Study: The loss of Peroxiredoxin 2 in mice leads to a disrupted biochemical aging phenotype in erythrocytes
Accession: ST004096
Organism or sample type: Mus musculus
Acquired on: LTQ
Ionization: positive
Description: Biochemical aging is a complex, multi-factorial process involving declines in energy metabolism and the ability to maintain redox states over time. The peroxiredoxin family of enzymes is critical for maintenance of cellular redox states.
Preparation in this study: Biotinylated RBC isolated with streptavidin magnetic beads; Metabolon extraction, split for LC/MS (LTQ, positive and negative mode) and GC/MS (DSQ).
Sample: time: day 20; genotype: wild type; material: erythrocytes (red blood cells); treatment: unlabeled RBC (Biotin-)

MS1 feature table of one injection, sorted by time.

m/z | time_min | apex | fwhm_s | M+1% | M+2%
220.1 | 6.14 | 2.8e4 | 9 | - | -
334.7 | 6.14 | 2.3e4 | 4 | - | -
443.6 | 6.14 | 2.2e4 | 4 | - | -
799.7 | 6.14 | 2.0e4 | 4 | - | -
450.0 | 6.14 | 1.6e4 | 7 | - | -
452.2 | 6.14 | 1.6e4 | 10 | - | -
893.4 | 6.14 | 1.6e4 | 8 | - | -
866.8 | 6.14 | 1.4e4 | 4 | - | -
478.6 | 6.14 | 1.2e4 | 6 | - | -
641.1 | 6.14 | 1.1e4 | 3 | - | -
536.3 | 6.14 | 1.1e4 | 3 | - | -
615.5 | 6.15 | 5.0e4 | 2 | - | -
635.1 | 6.15 | 2.3e4 | 7 | - | -
342.5 | 6.15 | 1.8e4 | 6 | - | -
317.1 | 6.15 | 1.8e4 | 4 | - | -
929.9 | 6.15 | 1.7e4 | 4 | - | -
640.3 | 6.15 | 1.6e4 | 3 | - | -
339.1 | 6.15 | 1.6e4 | 4 | - | -
871.5 | 6.15 | 1.5e4 | 4 | - | -
614.6 | 6.15 | 1.4e4 | 6 | - | -
928.0 | 6.15 | 1.2e4 | 4 | - | -
266.2 | 6.15 | 1.1e4 | 8 | - | -
138.2 | 6.15 | 8.9e3 | 5 | - | -
427.2 | 6.15 | 4.0e4 | 11 | - | -
231.1 | 6.15 | 3.6e4 | 4 | - | -
415.3 | 6.15 | 3.2e4 | 4 | - | -
256.2 | 6.15 | 3.1e4 | 28 | - | -
467.1 | 6.15 | 2.6e4 | 3 | - | -
877.3 | 6.15 | 2.5e4 | 3 | - | -
905.5 | 6.15 | 2.5e4 | 4 | - | -
248.1 | 6.15 | 2.4e4 | 4 | - | -
719.5 | 6.15 | 2.4e4 | 6 | - | -
556.1 | 6.15 | 2.2e4 | 7 | - | -
286.2 | 6.15 | 2.1e4 | 7 | - | -
400.3 | 6.15 | 2.1e4 | 4 | - | -
363.2 | 6.15 | 2.1e4 | 9 | - | -
479.5 | 6.15 | 1.8e4 | 2 | - | -
672.9 | 6.15 | 1.6e4 | 6 | - | -
517.8 | 6.15 | 1.6e4 | 2 | - | -
822.5 | 6.15 | 1.6e4 | 4 | - | -
902.6 | 6.15 | 1.5e4 | 6 | - | -
922.7 | 6.15 | 1.4e4 | 2 | - | -
341.3 | 6.15 | 1.4e4 | 7 | - | -
570.7 | 6.15 | 1.3e4 | 2 | - | -
691.4 | 6.15 | 1.3e4 | 4 | - | -
350.2 | 6.15 | 1.2e4 | 10 | - | -
649.5 | 6.15 | 1.2e4 | 3 | - | -
676.5 | 6.15 | 9.8e3 | 3 | - | -
483.2 | 6.16 | 3.7e4 | 4 | - | -
393.2 | 6.16 | 3.7e4 | 2 | - | -
301.1 | 6.16 | 3.4e4 | 8 | - | -
300.1 | 6.16 | 3.2e4 | 20 | - | -
612.2 | 6.16 | 3.2e4 | 13 | - | -
219.0 | 6.16 | 3.2e4 | 23 | - | -
332.0 | 6.16 | 2.7e4 | 3 | - | -
222.1 | 6.16 | 2.7e4 | 12 | - | -
644.2 | 6.16 | 2.5e4 | 6 | - | -
817.7 | 6.16 | 2.2e4 | 4 | 78 | -
586.3 | 6.16 | 2.2e4 | 5 | - | -
334.1 | 6.16 | 2.1e4 | 4 | - | -
511.1 | 6.16 | 2.1e4 | 6 | - | -
265.1 | 6.16 | 2.1e4 | 6 | - | -
237.1 | 6.16 | 2.0e4 | 15 | - | -
159.2 | 6.16 | 1.8e4 | 6 | - | -
678.1 | 6.16 | 1.7e4 | 3 | - | -
380.3 | 6.16 | 1.7e4 | 5 | - | -
451.0 | 6.16 | 1.6e4 | 2 | - | -
460.3 | 6.16 | 1.5e4 | 5 | - | -
850.4 | 6.16 | 1.5e4 | 5 | - | -
584.3 | 6.16 | 1.5e4 | 5 | - | -
349.1 | 6.16 | 1.4e4 | 11 | - | -
472.2 | 6.16 | 1.2e4 | 4 | - | -
709.3 | 6.16 | 1.0e4 | 4 | - | -
329.9 | 6.17 | 5.8e4 | 15 | - | -
811.8 | 6.17 | 5.5e4 | 4 | - | -
224.0 | 6.17 | 5.3e4 | 29 | - | -
413.2 | 6.17 | 4.8e4 | 9 | - | -
404.2 | 6.17 | 4.0e4 | 2 | - | -
313.4 | 6.17 | 3.6e4 | 3 | - | -
280.1 | 6.17 | 3.5e4 | 10 | - | -
432.3 | 6.17 | 3.2e4 | 4 | - | -
335.2 | 6.17 | 3.2e4 | 6 | - | -
803.5 | 6.17 | 3.1e4 | 3 | - | -
747.4 | 6.17 | 3.0e4 | 6 | 64 | -
387.4 | 6.17 | 2.7e4 | 7 | - | -
626.8 | 6.17 | 2.6e4 | 2 | - | -
496.3 | 6.17 | 2.2e4 | 3 | - | -
843.4 | 6.17 | 2.1e4 | 5 | - | -
158.2 | 6.17 | 1.8e4 | 11 | - | -
894.3 | 6.17 | 1.7e4 | 5 | - | -
490.5 | 6.17 | 1.6e4 | 3 | - | -
531.5 | 6.17 | 1.6e4 | 3 | - | -
755.7 | 6.17 | 1.5e4 | 2 | - | -
685.3 | 6.17 | 1.5e4 | 4 | - | -
465.2 | 6.17 | 1.3e4 | 5 | - | -
571.5 | 6.17 | 5.7e4 | 2 | 46 | -
303.9 | 6.17 | 5.3e4 | 8 | - | -
404.8 | 6.17 | 4.6e4 | 3 | - | -
332.9 | 6.17 | 4.0e4 | 4 | - | -
659.9 | 6.17 | 3.5e4 | 3 | - | -
844.7 | 6.17 | 2.7e4 | 2 | - | -
239.1 | 6.17 | 2.4e4 | 23 | - | -
259.1 | 6.17 | 2.3e4 | 10 | - | -
450.2 | 6.17 | 2.3e4 | 9 | - | -
915.2 | 6.17 | 2.2e4 | 6 | - | -
848.5 | 6.17 | 2.1e4 | 6 | - | -
244.1 | 6.17 | 2.1e4 | 6 | - | -
661.4 | 6.17 | 1.9e4 | 10 | - | -
721.2 | 6.17 | 1.8e4 | 4 | - | -
630.2 | 6.17 | 1.8e4 | 4 | - | -
274.1 | 6.17 | 1.7e4 | 4 | - | -
499.3 | 6.17 | 1.6e4 | 6 | - | -
574.9 | 6.17 | 1.6e4 | 4 | - | -
606.5 | 6.17 | 1.5e4 | 4 | - | -
694.5 | 6.17 | 1.5e4 | 3 | - | -
629.2 | 6.17 | 1.4e4 | 5 | - | -
223.0 | 6.18 | 6.0e4 | 13 | - | -
888.2 | 6.18 | 4.1e4 | 8 | 72 | -
414.2 | 6.18 | 3.1e4 | 8 | - | -
233.0 | 6.18 | 3.1e4 | 7 | - | -
322.0 | 6.18 | 2.7e4 | 6 | - | -
510.5 | 6.18 | 2.6e4 | 9 | - | -
273.1 | 6.18 | 2.5e4 | 7 | - | -
281.1 | 6.18 | 2.4e4 | 4 | - | -
923.7 | 6.18 | 2.3e4 | 5 | - | -
836.6 | 6.18 | 2.2e4 | 3 | - | -
458.2 | 6.18 | 2.1e4 | 8 | - | -
583.3 | 6.18 | 2.1e4 | 4 | - | -
214.2 | 6.18 | 2.0e4 | 6 | - | -
316.3 | 6.18 | 1.9e4 | 8 | - | -
267.1 | 6.18 | 1.8e4 | 22 | - | -
348.3 | 6.18 | 1.6e4 | 5 | - | -
141.2 | 6.18 | 1.3e4 | 3 | - | -
778.4 | 6.18 | 1.2e4 | 2 | - | -
137.2 | 6.18 | 1.2e4 | 4 | - | -
587.3 | 6.18 | 1.2e4 | 4 | - | -
304.7 | 6.19 | 6.1e4 | 6 | - | -
433.4 | 6.19 | 5.7e4 | 4 | - | -
356.3 | 6.19 | 4.5e4 | 14 | - | -
334.6 | 6.19 | 3.8e4 | 2 | - | -
377.3 | 6.19 | 3.3e4 | 10 | - | -
447.2 | 6.19 | 3.2e4 | 9 | - | -
572.0 | 6.19 | 3.2e4 | 4 | - | -
529.2 | 6.19 | 3.1e4 | 2 | - | -
364.4 | 6.19 | 3.0e4 | 3 | - | -
506.4 | 6.19 | 3.0e4 | 2 | - | -
406.2 | 6.19 | 2.9e4 | 10 | - | -
798.5 | 6.19 | 2.9e4 | 2 | - | -
534.4 | 6.19 | 2.8e4 | 2 | - | -
320.1 | 6.19 | 2.8e4 | 5 | - | -
540.1 | 6.19 | 2.4e4 | 6 | - | -
741.6 | 6.19 | 2.3e4 | 4 | - | -
584.0 | 6.19 | 2.2e4 | 5 | - | -
311.2 | 6.19 | 2.0e4 | 7 | - | -
514.3 | 6.19 | 1.9e4 | 6 | - | -
346.2 | 6.19 | 1.9e4 | 10 | - | -
327.5 | 6.19 | 1.6e4 | 3 | - | -
750.4 | 6.19 | 1.6e4 | 2 | - | -
574.1 | 6.19 | 1.2e4 | 4 | - | -
527.3 | 6.19 | 6.1e4 | 2 | - | -
689.4 | 6.19 | 5.3e4 | 2 | 49 | -
825.2 | 6.19 | 5.0e4 | 2 | 43 | -
440.2 | 6.19 | 4.5e4 | 10 | - | -
505.3 | 6.19 | 4.3e4 | 4 | - | -
756.4 | 6.19 | 3.9e4 | 3 | 53 | -
257.2 | 6.19 | 3.6e4 | 7 | - | -
232.1 | 6.19 | 3.3e4 | 20 | - | -
296.1 | 6.19 | 3.1e4 | 9 | - | -
837.4 | 6.19 | 3.0e4 | 4 | - | -
438.2 | 6.19 | 3.0e4 | 6 | - | -
240.1 | 6.19 | 2.8e4 | 13 | - | -
862.1 | 6.19 | 2.7e4 | 4 | - | -
189.0 | 6.19 | 2.7e4 | 21 | - | -
798.9 | 6.19 | 2.7e4 | 4 | - | -
344.1 | 6.19 | 2.6e4 | 10 | - | -
317.8 | 6.19 | 2.5e4 | 5 | - | -
361.4 | 6.19 | 2.5e4 | 5 | - | -
269.2 | 6.19 | 2.5e4 | 21 | - | -
290.2 | 6.19 | 2.4e4 | 4 | - | -
839.7 | 6.19 | 2.3e4 | 5 | - | -
379.6 | 6.19 | 2.3e4 | 4 | - | -
531.9 | 6.19 | 2.2e4 | 6 | - | -
270.2 | 6.19 | 2.2e4 | 13 | - | -
416.2 | 6.19 | 2.1e4 | 6 | - | -
229.1 | 6.19 | 2.0e4 | 8 | - | -
449.2 | 6.19 | 1.9e4 | 6 | - | -
912.4 | 6.19 | 1.7e4 | 10 | - | -
366.3 | 6.19 | 1.7e4 | 4 | - | -
249.1 | 6.19 | 1.7e4 | 24 | - | -
921.6 | 6.19 | 1.6e4 | 4 | - | -
162.3 | 6.19 | 1.5e4 | 4 | - | -
553.9 | 6.19 | 1.4e4 | 2 | - | -
920.5 | 6.19 | 1.4e4 | 2 | - | -
885.7 | 6.19 | 1.3e4 | 5 | - | -
848.2 | 6.19 | 1.3e4 | 4 | - | -
352.2 | 6.19 | 1.3e4 | 3 | - | -
433.2 | 6.20 | 6.2e4 | 2 | - | -
179.1 | 6.20 | 5.6e4 | 13 | - | -
332.4 | 6.20 | 4.7e4 | 6 | - | -
832.6 | 6.20 | 4.3e4 | 3 | - | -
800.5 | 6.20 | 4.1e4 | 1 | - | -
212.1 | 6.20 | 4.0e4 | 27 | - | -
930.1 | 6.20 | 2.3e4 | 4 | - | -
525.0 | 6.20 | 2.2e4 | 8 | - | -
509.7 | 6.20 | 2.1e4 | 6 | - | -
520.1 | 6.20 | 2.0e4 | 4 | - | -
560.7 | 6.20 | 1.9e4 | 5 | - | -
255.1 | 6.21 | 3.9e4 | 24 | - | -
294.1 | 6.21 | 3.7e4 | 7 | - | -
665.6 | 6.21 | 3.4e4 | 3 | - | -
333.8 | 6.21 | 2.6e4 | 9 | - | -
336.2 | 6.21 | 2.6e4 | 2 | - | -
293.2 | 6.21 | 2.6e4 | 6 | - | -
524.1 | 6.21 | 2.2e4 | 8 | - | -
745.5 | 6.21 | 2.2e4 | 8 | - | -
406.6 | 6.21 | 2.1e4 | 2 | - | -
661.1 | 6.21 | 2.0e4 | 3 | - | -
721.9 | 6.21 | 1.8e4 | 5 | - | -
874.5 | 6.21 | 1.8e4 | 8 | - | -
386.4 | 6.21 | 1.8e4 | 5 | - | -
378.4 | 6.21 | 1.7e4 | 5 | - | -
696.0 | 6.21 | 1.7e4 | 5 | - | -
876.6 | 6.21 | 1.6e4 | 9 | - | -
475.2 | 6.21 | 1.3e4 | 5 | - | -
825.6 | 6.21 | 5.4e4 | 5 | - | -
362.1 | 6.21 | 4.8e4 | 12 | - | -
528.3 | 6.21 | 3.8e4 | 10 | - | -
226.2 | 6.21 | 3.4e4 | 3 | - | -
914.1 | 6.21 | 3.2e4 | 4 | - | -
506.0 | 6.21 | 3.1e4 | 2 | - | -
298.1 | 6.21 | 3.0e4 | 13 | - | -
904.5 | 6.21 | 2.4e4 | 6 | - | -
544.2 | 6.21 | 2.3e4 | 5 | - | -
863.3 | 6.21 | 2.2e4 | 4 | - | -
870.4 | 6.21 | 2.1e4 | 5 | - | -
315.2 | 6.21 | 2.1e4 | 6 | - | -
663.0 | 6.21 | 2.0e4 | 3 | - | -
839.1 | 6.21 | 2.0e4 | 4 | - | -
925.4 | 6.21 | 1.7e4 | 7 | - | -
919.5 | 6.21 | 1.7e4 | 6 | - | -
792.7 | 6.21 | 1.6e4 | 3 | - | -
880.8 | 6.21 | 1.5e4 | 6 | - | -
724.3 | 6.21 | 1.2e4 | 3 | - | -
831.7 | 6.22 | 5.2e4 | 7 | - | -
445.3 | 6.22 | 4.8e4 | 4 | 48 | -
804.1 | 6.22 | 3.7e4 | 2 | - | -
781.5 | 6.22 | 3.3e4 | 4 | - | -
495.4 | 6.22 | 3.2e4 | 3 | - | -
303.4 | 6.22 | 2.9e4 | 4 | - | -
251.1 | 6.22 | 2.6e4 | 13 | - | -
462.1 | 6.22 | 2.5e4 | 3 | - | -
504.5 | 6.22 | 2.4e4 | 6 | - | -
264.1 | 6.22 | 2.1e4 | 10 | - | -
838.1 | 6.22 | 2.1e4 | 3 | - | -
429.2 | 6.22 | 2.0e4 | 6 | - | -
263.1 | 6.22 | 2.0e4 | 8 | - | -
414.4 | 6.22 | 1.9e4 | 5 | - | -
545.0 | 6.22 | 1.7e4 | 3 | - | -
535.2 | 6.22 | 1.6e4 | 7 | - | -
357.3 | 6.22 | 1.5e4 | 4 | - | -
512.3 | 6.22 | 1.3e4 | 9 | - | -
466.0 | 6.22 | 1.2e4 | 5 | - | -
439.2 | 6.22 | 4.3e4 | 5 | - | -
484.3 | 6.22 | 3.6e4 | 6 | - | -
332.8 | 6.22 | 3.3e4 | 7 | - | -
720.6 | 6.22 | 3.0e4 | 4 | - | -
318.9 | 6.22 | 2.3e4 | 9 | - | -
375.3 | 6.22 | 2.0e4 | 8 | - | -
276.1 | 6.22 | 1.9e4 | 10 | - | -
911.5 | 6.22 | 1.7e4 | 5 | - | -
784.4 | 6.22 | 1.6e4 | 3 | - | -
867.5 | 6.22 | 1.4e4 | 2 | - | -
468.1 | 6.23 | 5.4e4 | 5 | 39 | -
744.5 | 6.23 | 4.4e4 | 5 | - | -
432.6 | 6.23 | 4.3e4 | 4 | - | -
384.3 | 6.23 | 3.5e4 | 14 | - | -
320.9 | 6.23 | 3.0e4 | 11 | - | -
345.2 | 6.23 | 2.9e4 | 3 | - | -
461.3 | 6.23 | 2.8e4 | 5 | - | -
670.9 | 6.23 | 2.6e4 | 3 | - | -
849.2 | 6.23 | 2.1e4 | 5 | - | -
334.1 | 6.23 | 2.1e4 | 7 | - | -
664.0 | 6.23 | 1.9e4 | 3 | - | -
779.5 | 6.23 | 1.9e4 | 6 | - | -
608.4 | 6.23 | 1.7e4 | 8 | - | -
536.3 | 6.23 | 1.5e4 | 3 | - | -
523.2 | 6.23 | 1.4e4 | 4 | - | -
134.4 | 6.23 | 1.2e4 | 3 | - | -
284.2 | 6.24 | 3.3e4 | 5 | - | -
850.1 | 6.24 | 3.2e4 | 1 | 79 | -
552.0 | 6.24 | 2.6e4 | 4 | - | -
864.8 | 6.24 | 2.3e4 | 4 | - | -
548.4 | 6.24 | 2.1e4 | 3 | - | -
905.5 | 6.24 | 1.7e4 | 3 | - | -
563.8 | 6.24 | 1.6e4 | 5 | - | -
921.0 | 6.24 | 1.5e4 | 3 | - | -
568.2 | 6.24 | 1.5e4 | 5 | - | -
652.2 | 6.24 | 1.3e4 | 5 | - | -
647.2 | 6.24 | 1.3e4 | 3 | - | -
569.4 | 6.24 | 1.3e4 | 3 | - | -
918.5 | 6.24 | 1.2e4 | 4 | - | -
527.1 | 6.25 | 3.2e4 | 4 | - | -
308.1 | 6.25 | 3.1e4 | 7 | - | -
861.1 | 6.25 | 3.1e4 | 6 | - | -
283.0 | 6.25 | 2.9e4 | 12 | - | -
388.3 | 6.25 | 2.7e4 | 12 | - | -
268.1 | 6.25 | 2.6e4 | 18 | - | -
520.8 | 6.25 | 2.2e4 | 3 | - | -
254.1 | 6.25 | 2.1e4 | 10 | - | -
823.4 | 6.25 | 2.1e4 | 7 | - | -
533.4 | 6.25 | 2.1e4 | 3 | - | -
372.2 | 6.25 | 2.0e4 | 4 | - | -
822.0 | 6.25 | 2.0e4 | 2 | - | -
873.3 | 6.25 | 1.6e4 | 3 | - | -
641.6 | 6.25 | 1.5e4 | 4 | - | -
508.8 | 6.25 | 1.1e4 | 5 | - | -
481.2 | 6.25 | 9.9e3 | 4 | - | -
951.9 | 6.25 | 9.7e3 | 3 | - | -
836.2 | 6.25 | 5.4e4 | 10 | - | -
503.2 | 6.25 | 4.0e4 | 12 | - | -
451.1 | 6.25 | 3.1e4 | 2 | - | -
866.4 | 6.25 | 2.7e4 | 3 | - | -
686.1 | 6.25 | 2.6e4 | 4 | - | -
876.1 | 6.25 | 2.4e4 | 4 | - | -
914.5 | 6.25 | 2.4e4 | 3 | - | -
759.6 | 6.25 | 2.3e4 | 6 | 67 | -
317.2 | 6.25 | 2.3e4 | 5 | - | -
740.3 | 6.25 | 2.3e4 | 2 | - | -
316.1 | 6.25 | 2.0e4 | 2 | - | -
703.3 | 6.25 | 1.8e4 | 3 | - | -
847.5 | 6.25 | 1.7e4 | 8 | - | -
432.0 | 6.25 | 1.7e4 | 4 | - | -
376.1 | 6.25 | 1.4e4 | 6 | - | -
373.3 | 6.25 | 1.4e4 | 4 | - | -
738.3 | 6.25 | 1.4e4 | 3 | - | -
877.7 | 6.25 | 1.2e4 | 6 | - | -
950.5 | 6.25 | 8.7e3 | 2 | - | -
730.1 | 6.25 | 8.6e3 | 2 | - | -
449.9 | 6.26 | 3.4e4 | 8 | - | -
519.8 | 6.26 | 3.4e4 | 4 | - | -
875.3 | 6.26 | 2.4e4 | 5 | - | -
552.6 | 6.26 | 2.1e4 | 8 | - | -
840.7 | 6.26 | 1.9e4 | 7 | - | -
343.2 | 6.26 | 1.9e4 | 12 | - | -
615.7 | 6.26 | 1.9e4 | 2 | - | -
464.1 | 6.26 | 1.8e4 | 6 | - | -
444.5 | 6.26 | 1.7e4 | 4 | - | -
460.4 | 6.26 | 1.6e4 | 4 | - | -
817.6 | 6.26 | 1.6e4 | 3 | - | -
430.3 | 6.26 | 1.3e4 | 3 | - | -
754.5 | 6.26 | 1.2e4 | 3 | - | -
613.1 | 6.26 | 1.1e4 | 5 | - | -
352.3 | 6.26 | 1.0e4 | 5 | - | -
271.1 | 6.27 | 3.0e4 | 4 | - | -
531.3 | 6.27 | 2.4e4 | 4 | - | -
480.2 | 6.27 | 2.3e4 | 10 | - | -
236.1 | 6.27 | 2.3e4 | 3 | - | -
608.1 | 6.27 | 2.3e4 | 4 | - | -
780.7 | 6.27 | 2.2e4 | 2 | - | -
774.5 | 6.27 | 2.1e4 | 5 | - | -
797.6 | 6.27 | 1.9e4 | 4 | - | -
775.5 | 6.27 | 1.8e4 | 7 | - | -
719.5 | 6.27 | 1.7e4 | 2 | - | -
491.4 | 6.27 | 1.7e4 | 12 | - | -
291.1 | 6.27 | 1.6e4 | 21 | - | -
794.5 | 6.27 | 1.6e4 | 8 | - | -
482.3 | 6.27 | 1.5e4 | 2 | - | -
556.2 | 6.27 | 1.5e4 | 2 | - | -
347.2 | 6.27 | 1.4e4 | 4 | - | -
457.2 | 6.27 | 1.4e4 | 6 | - | -
684.9 | 6.27 | 8.1e3 | 4 | - | -
433.1 | 6.27 | 5.5e4 | 2 | - | -
860.1 | 6.27 | 4.4e4 | 5 | - | -
826.9 | 6.27 | 3.7e4 | 8 | - | -
437.6 | 6.27 | 3.6e4 | 2 | - | -
442.4 | 6.27 | 3.6e4 | 5 | - | -
213.1 | 6.27 | 3.1e4 | 26 | - | -
586.2 | 6.27 | 3.0e4 | 3 | - | -
772.5 | 6.27 | 2.8e4 | 2 | 63 | -
476.2 | 6.27 | 2.5e4 | 3 | - | -
520.2 | 6.27 | 2.4e4 | 2 | - | -
536.0 | 6.27 | 2.2e4 | 2 | 49 | -
801.4 | 6.27 | 2.2e4 | 2 | - | -
902.5 | 6.27 | 1.9e4 | 4 | - | -
626.3 | 6.27 | 1.8e4 | 3 | - | -
556.9 | 6.27 | 1.8e4 | 3 | - | -
864.0 | 6.27 | 1.7e4 | 6 | - | -
261.1 | 6.27 | 1.6e4 | 5 | - | -
848.2 | 6.27 | 1.5e4 | 2 | - | -
803.6 | 6.27 | 1.3e4 | 5 | - | -
410.0 | 6.28 | 4.7e4 | 8 | - | -
519.1 | 6.28 | 4.3e4 | 4 | - | -
540.3 | 6.28 | 3.2e4 | 2 | - | -
100.2 | 6.28 | 3.0e4 | 13 | - | -
289.1 | 6.28 | 2.4e4 | 11 | - | -
545.7 | 6.28 | 2.1e4 | 2 | - | -
586.5 | 6.28 | 1.8e4 | 2 | - | -
800.6 | 6.28 | 1.3e4 | 3 | - | -
663.2 | 6.28 | 1.2e4 | 2 | - | -
371.6 | 6.28 | 1.2e4 | 3 | - | -
